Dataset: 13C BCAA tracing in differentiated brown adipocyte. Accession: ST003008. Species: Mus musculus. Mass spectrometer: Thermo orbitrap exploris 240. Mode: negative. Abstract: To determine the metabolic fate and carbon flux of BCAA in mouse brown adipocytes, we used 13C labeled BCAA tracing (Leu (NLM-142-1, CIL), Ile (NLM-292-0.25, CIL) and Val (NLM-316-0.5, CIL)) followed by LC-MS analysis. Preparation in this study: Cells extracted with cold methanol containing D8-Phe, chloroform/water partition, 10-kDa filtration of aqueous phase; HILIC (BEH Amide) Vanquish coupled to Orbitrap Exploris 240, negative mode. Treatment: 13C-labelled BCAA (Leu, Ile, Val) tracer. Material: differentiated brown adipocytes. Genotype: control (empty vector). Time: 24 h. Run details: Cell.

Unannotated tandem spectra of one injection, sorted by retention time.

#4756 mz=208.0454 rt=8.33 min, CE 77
strong (>30%): 128.0346 127.0312 87.0088 73.0570 103.0312
medium (5-30%): 101.0519 208.0454 190.0350
weak (<5%): 83.0414 145.0416 172.0240 117.0469 69.0257 146.0454 78.9591 129.0379

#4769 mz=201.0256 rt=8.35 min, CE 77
strong (>30%): 59.0139
medium (5-30%): 201.0258 78.9591 157.0359
weak (<5%): 62.9642 159.0150 93.0350

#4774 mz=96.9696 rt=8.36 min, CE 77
strong (>30%): 78.9591 96.9696
medium (5-30%): 79.9574

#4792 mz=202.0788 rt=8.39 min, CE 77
strong (>30%): 59.0139
medium (5-30%): 159.0332 111.9134 138.8655
weak (<5%): 57.9894

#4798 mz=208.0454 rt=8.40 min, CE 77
strong (>30%): 128.0346 127.0312 87.0088 73.0570
medium (5-30%): 103.0311 101.0519 208.0454 190.0348
weak (<5%): 83.0413 145.0418 146.0451 69.0257 172.0245 88.0122

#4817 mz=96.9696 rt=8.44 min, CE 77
strong (>30%): 78.9591 96.9696
medium (5-30%): 79.9574

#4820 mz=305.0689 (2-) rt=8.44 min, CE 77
strong (>30%): 143.0463 128.0352 272.0886
medium (5-30%): 74.0248 210.0886 99.0567 78.9592 179.0466 254.0786 160.0079 225.0520 87.0566 141.0173 253.0465 97.0409 86.0247 167.0463 153.0674 146.0457 268.8850 231.7563 153.9745 161.6246 175.0190 127.0522 104.8695 74.0070 93.3455 284.8676

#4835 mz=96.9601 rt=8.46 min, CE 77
strong (>30%): 78.9591 96.9602
medium (5-30%): 79.9574

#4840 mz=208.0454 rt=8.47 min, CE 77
strong (>30%): 127.0312 128.0346 87.0088 73.0570 103.0312
medium (5-30%): 101.0519 208.0455 190.0349
weak (<5%): 83.0413 145.0418 172.0242 102.0552 129.0380 146.0446

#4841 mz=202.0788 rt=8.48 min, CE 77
strong (>30%): 59.0139
medium (5-30%): 159.0336 61.0181 88.8516
weak (<5%): 72.6315 194.3201 47.4390 87.4640 167.2261 140.5270 84.6509

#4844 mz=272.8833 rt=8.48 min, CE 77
strong (>30%): 116.9286 99.9258
medium (5-30%): 272.8835 78.9591
weak (<5%): 177.9035 254.8727 236.8625 96.9698 168.9994 154.9475 96.9603 76.9701 117.9290 79.9574 159.8928

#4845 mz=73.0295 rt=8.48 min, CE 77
strong (>30%): 73.0295
weak (<5%): 44.9982

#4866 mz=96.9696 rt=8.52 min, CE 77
strong (>30%): 78.9591 96.9696
medium (5-30%): 79.9574

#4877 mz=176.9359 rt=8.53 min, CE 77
strong (>30%): 78.9591
medium (5-30%): 158.9254 176.9360
weak (<5%): 124.9268

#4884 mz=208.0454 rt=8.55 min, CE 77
strong (>30%): 128.0346 127.0312 87.0088
medium (5-30%): 73.0570 103.0312 101.0519 208.0456
weak (<5%): 190.0348 145.0420 83.0414 146.0447

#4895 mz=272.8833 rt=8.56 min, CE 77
strong (>30%): 116.9286 99.9258
medium (5-30%): 272.8833
weak (<5%): 254.8727 78.9591 177.9033 76.9700 154.9474 117.9288 168.9993 236.8625 159.8930

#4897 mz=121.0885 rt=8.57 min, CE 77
strong (>30%): 121.0886
weak (<5%): 61.0206 93.0345 59.0139 94.0294 78.9668

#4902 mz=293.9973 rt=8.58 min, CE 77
strong (>30%): 111.0088
medium (5-30%): 154.9987 78.9591 199.0057
weak (<5%): 138.9876 112.0124 136.9883 85.0295 155.0159 67.0190 129.0193 276.8702 174.9471 232.9757 126.9889 76.9701 276.9826 138.9808 78.9189

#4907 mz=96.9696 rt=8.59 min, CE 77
strong (>30%): 78.9591 96.9697
medium (5-30%): 79.9574
weak (<5%): 76.9701

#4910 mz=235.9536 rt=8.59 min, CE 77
strong (>30%): 61.9884
medium (5-30%): 78.9591 59.0139 137.9912 121.0408 116.9289
weak (<5%): 154.0621 119.9812 179.1193 123.0330 176.8966 177.0915 98.9168 170.9609 174.2157

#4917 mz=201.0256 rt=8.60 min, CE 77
strong (>30%): 59.0139
medium (5-30%): 201.0254 78.9591 157.0356
weak (<5%): 62.9642 93.0348 159.0149 135.9453 79.9574 158.9517

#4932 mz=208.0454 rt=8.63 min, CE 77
strong (>30%): 128.0346 127.0312 87.0088 73.0570
medium (5-30%): 101.0519 103.0311 208.0455
weak (<5%): 83.0413 190.0352 145.0419 146.0449 172.0245 130.9991 129.0379

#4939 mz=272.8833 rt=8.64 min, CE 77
strong (>30%): 116.9286 99.9258
medium (5-30%): 272.8833
weak (<5%): 177.9030 254.8722 154.9476 76.9700 117.9286 236.8616 78.9591

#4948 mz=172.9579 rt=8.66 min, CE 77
strong (>30%): 154.9474
medium (5-30%): 76.9700 172.9579
weak (<5%): 111.0088 85.0295 94.9805 75.9622 136.9369

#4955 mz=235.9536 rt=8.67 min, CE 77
strong (>30%): 61.9884
weak (<5%): 137.9914 59.0139 78.9591 116.9286 121.0408 154.0624 179.1190

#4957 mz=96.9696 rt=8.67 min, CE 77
strong (>30%): 78.9591 96.9696
weak (<5%): 79.9574

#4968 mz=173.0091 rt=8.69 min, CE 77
strong (>30%): 154.9475 131.0827
medium (5-30%): 76.9701
weak (<5%): 94.9806 111.0088 156.0781 85.0295 75.9622 41.0145

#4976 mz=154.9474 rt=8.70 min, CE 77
strong (>30%): 154.9474 59.0138
medium (5-30%): 76.9701
weak (<5%): 78.9590 94.9805 136.9366 90.8935 69.9681 55.9231

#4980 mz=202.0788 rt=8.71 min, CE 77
strong (>30%): 59.0138
medium (5-30%): 159.0331
weak (<5%): 77.8758 78.9590 160.0181

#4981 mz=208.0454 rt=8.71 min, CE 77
strong (>30%): 128.0345 127.0312 87.0088 73.0570
medium (5-30%): 101.0518 103.0312 208.0458 190.0354
weak (<5%): 76.9701 172.9583 83.0415 102.0751 165.8213 135.1284 82.0286 188.1752
